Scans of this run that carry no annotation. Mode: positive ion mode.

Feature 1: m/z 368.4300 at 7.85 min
    productMz:368.431 rel_int:1.00
    productMz:305.335 rel_int:0.11
    productMz:303.818 rel_int:0.10
    productMz:311.283 rel_int:0.10
    productMz:356.734 rel_int:0.10
    productMz:183.059 rel_int:0.10
    productMz:135.083 rel_int:0.09
    productMz:283.119 rel_int:0.09
    productMz:169.198 rel_int:0.09
    productMz:323.346 rel_int:0.09
    productMz:109.107 rel_int:0.09
    productMz:324.327 rel_int:0.09
    productMz:305.172 rel_int:0.08
    productMz:317.004 rel_int:0.08
    productMz:331.295 rel_int:0.08
    productMz:83.033 rel_int:0.08
    productMz:308.733 rel_int:0.08
    productMz:334.186 rel_int:0.07

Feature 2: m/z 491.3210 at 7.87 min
    productMz:491.321 rel_int:1.00
    productMz:399.182 rel_int:0.11
    productMz:207.105 rel_int:0.11
    productMz:337.226 rel_int:0.11
    productMz:213.122 rel_int:0.11
    productMz:488.361 rel_int:0.10
    productMz:322.242 rel_int:0.10
    productMz:489.253 rel_int:0.09
    productMz:359.255 rel_int:0.09
    productMz:482.275 rel_int:0.09
    productMz:245.093 rel_int:0.09
    productMz:280.894 rel_int:0.09
    productMz:367.208 rel_int:0.09
    productMz:407.270 rel_int:0.09
    productMz:121.898 rel_int:0.09
    productMz:351.211 rel_int:0.08
    productMz:382.888 rel_int:0.08
    productMz:399.337 rel_int:0.08

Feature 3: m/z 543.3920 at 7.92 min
    productMz:543.396 rel_int:1.00
    productMz:541.245 rel_int:0.18
    productMz:512.965 rel_int:0.18
    productMz:397.170 rel_int:0.16
    productMz:540.428 rel_int:0.14
    productMz:105.071 rel_int:0.14
    productMz:541.867 rel_int:0.13
    productMz:540.859 rel_int:0.13
    productMz:406.344 rel_int:0.13
    productMz:149.034 rel_int:0.13
    productMz:219.190 rel_int:0.12
    productMz:323.028 rel_int:0.12
    productMz:382.204 rel_int:0.12
    productMz:477.126 rel_int:0.12
    productMz:523.324 rel_int:0.12
    productMz:117.097 rel_int:0.12
    productMz:163.115 rel_int:0.12
    productMz:175.154 rel_int:0.11

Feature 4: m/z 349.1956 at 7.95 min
    productMz:349.193 rel_int:1.00
    productMz:347.293 rel_int:0.10
    productMz:304.267 rel_int:0.09
    productMz:332.175 rel_int:0.08
    productMz:267.163 rel_int:0.07
    productMz:211.207 rel_int:0.06
    productMz:260.251 rel_int:0.06
    productMz:338.143 rel_int:0.05
    productMz:288.729 rel_int:0.05
    productMz:345.690 rel_int:0.05
    productMz:278.081 rel_int:0.05
    productMz:308.174 rel_int:0.05
    productMz:183.784 rel_int:0.05
    productMz:308.733 rel_int:0.04
    productMz:224.120 rel_int:0.04
    productMz:328.726 rel_int:0.04
    productMz:309.716 rel_int:0.03
    productMz:333.293 rel_int:0.03

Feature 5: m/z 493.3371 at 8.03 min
    productMz:493.341 rel_int:1.00
    productMz:491.322 rel_int:0.33
    productMz:137.059 rel_int:0.17
    productMz:491.387 rel_int:0.16
    productMz:350.279 rel_int:0.15
    productMz:428.141 rel_int:0.14
    productMz:475.029 rel_int:0.13
    productMz:241.213 rel_int:0.13
    productMz:311.135 rel_int:0.13
    productMz:354.188 rel_int:0.13
    productMz:490.433 rel_int:0.13
    productMz:491.283 rel_int:0.13
    productMz:209.160 rel_int:0.12
    productMz:147.081 rel_int:0.12
    productMz:107.970 rel_int:0.12
    productMz:453.149 rel_int:0.12
    productMz:165.038 rel_int:0.11
    productMz:388.309 rel_int:0.11

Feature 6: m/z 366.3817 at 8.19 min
    productMz:366.384 rel_int:1.00
    productMz:99.083 rel_int:0.52
    productMz:324.327 rel_int:0.47
    productMz:218.895 rel_int:0.46
    productMz:321.232 rel_int:0.43
    productMz:294.284 rel_int:0.43
    productMz:324.227 rel_int:0.42
    productMz:349.346 rel_int:0.42
    productMz:267.270 rel_int:0.41
    productMz:353.241 rel_int:0.41
    productMz:347.289 rel_int:0.40
    productMz:309.209 rel_int:0.39
    productMz:235.242 rel_int:0.38
    productMz:147.120 rel_int:0.35
    productMz:267.117 rel_int:0.35
    productMz:261.073 rel_int:0.35
    productMz:364.150 rel_int:0.35
    productMz:327.134 rel_int:0.32

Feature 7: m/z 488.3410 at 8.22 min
    productMz:488.340 rel_int:1.00
    productMz:207.111 rel_int:0.75
    productMz:470.345 rel_int:0.65
    productMz:336.777 rel_int:0.52
    productMz:473.399 rel_int:0.49
    productMz:485.387 rel_int:0.46
    productMz:486.591 rel_int:0.45
    productMz:455.349 rel_int:0.44
    productMz:486.367 rel_int:0.42
    productMz:351.214 rel_int:0.41
    productMz:255.231 rel_int:0.39
    productMz:449.759 rel_int:0.39
    productMz:426.189 rel_int:0.38
    productMz:413.268 rel_int:0.36
    productMz:445.345 rel_int:0.36
    productMz:469.337 rel_int:0.36
    productMz:485.851 rel_int:0.36
    productMz:252.171 rel_int:0.35

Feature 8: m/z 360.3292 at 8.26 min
    productMz:360.330 rel_int:1.00
    productMz:112.944 rel_int:0.13
    productMz:213.061 rel_int:0.13
    productMz:294.182 rel_int:0.12
    productMz:341.315 rel_int:0.12
    productMz:345.313 rel_int:0.11
    productMz:185.164 rel_int:0.11
    productMz:340.238 rel_int:0.11
    productMz:185.121 rel_int:0.11
    productMz:157.989 rel_int:0.10
    productMz:165.071 rel_int:0.10
    productMz:95.092 rel_int:0.09
    productMz:109.066 rel_int:0.09
    productMz:175.899 rel_int:0.09
    productMz:322.956 rel_int:0.09
    productMz:167.040 rel_int:0.08
    productMz:301.148 rel_int:0.08
    productMz:249.255 rel_int:0.08

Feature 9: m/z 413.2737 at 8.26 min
    productMz:413.274 rel_int:1.00
    productMz:301.149 rel_int:0.19
    productMz:302.153 rel_int:0.12
    productMz:366.380 rel_int:0.12
    productMz:411.317 rel_int:0.12
    productMz:411.347 rel_int:0.08
    productMz:137.139 rel_int:0.07
    productMz:121.111 rel_int:0.06
    productMz:349.357 rel_int:0.06
    productMz:333.394 rel_int:0.06
    productMz:250.191 rel_int:0.06
    productMz:303.160 rel_int:0.06
    productMz:339.180 rel_int:0.06
    productMz:410.379 rel_int:0.06
    productMz:350.346 rel_int:0.06
    productMz:153.132 rel_int:0.06
    productMz:319.943 rel_int:0.06
    productMz:366.347 rel_int:0.06

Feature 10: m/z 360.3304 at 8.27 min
    productMz:360.330 rel_int:1.00
    productMz:358.379 rel_int:0.10
    productMz:112.970 rel_int:0.10
    productMz:341.303 rel_int:0.09
    productMz:168.186 rel_int:0.08
    productMz:181.073 rel_int:0.08
    productMz:274.962 rel_int:0.08
    productMz:285.282 rel_int:0.08
    productMz:332.784 rel_int:0.08
    productMz:265.258 rel_int:0.07
    productMz:317.220 rel_int:0.07
    productMz:224.167 rel_int:0.07
    productMz:172.955 rel_int:0.06
    productMz:351.867 rel_int:0.06
    productMz:358.174 rel_int:0.06
    productMz:149.025 rel_int:0.06
    productMz:282.179 rel_int:0.06
    productMz:195.177 rel_int:0.06

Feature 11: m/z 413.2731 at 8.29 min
    productMz:413.273 rel_int:1.00
    productMz:301.145 rel_int:0.24
    productMz:411.315 rel_int:0.11
    productMz:366.378 rel_int:0.10
    productMz:189.019 rel_int:0.08
    productMz:149.100 rel_int:0.06
    productMz:302.167 rel_int:0.05
    productMz:177.163 rel_int:0.05
    productMz:255.257 rel_int:0.05
    productMz:373.151 rel_int:0.05
    productMz:284.171 rel_int:0.05
    productMz:348.261 rel_int:0.05
    productMz:373.324 rel_int:0.05
    productMz:410.334 rel_int:0.05
    productMz:130.068 rel_int:0.05
    productMz:268.129 rel_int:0.05
    productMz:344.836 rel_int:0.05
    productMz:371.183 rel_int:0.05

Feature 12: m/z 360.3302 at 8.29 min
    productMz:360.330 rel_int:1.00
    productMz:308.925 rel_int:0.14
    productMz:155.873 rel_int:0.13
    productMz:285.285 rel_int:0.12
    productMz:177.104 rel_int:0.12
    productMz:256.233 rel_int:0.12
    productMz:320.199 rel_int:0.12
    productMz:267.270 rel_int:0.12
    productMz:249.264 rel_int:0.11
    productMz:357.219 rel_int:0.11
    productMz:318.820 rel_int:0.11
    productMz:342.256 rel_int:0.11
    productMz:221.114 rel_int:0.10
    productMz:341.314 rel_int:0.10
    productMz:149.025 rel_int:0.10
    productMz:185.015 rel_int:0.10
    productMz:330.369 rel_int:0.09
    productMz:339.230 rel_int:0.09

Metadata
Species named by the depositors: Homo sapiens
Mass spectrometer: maXis
Preparation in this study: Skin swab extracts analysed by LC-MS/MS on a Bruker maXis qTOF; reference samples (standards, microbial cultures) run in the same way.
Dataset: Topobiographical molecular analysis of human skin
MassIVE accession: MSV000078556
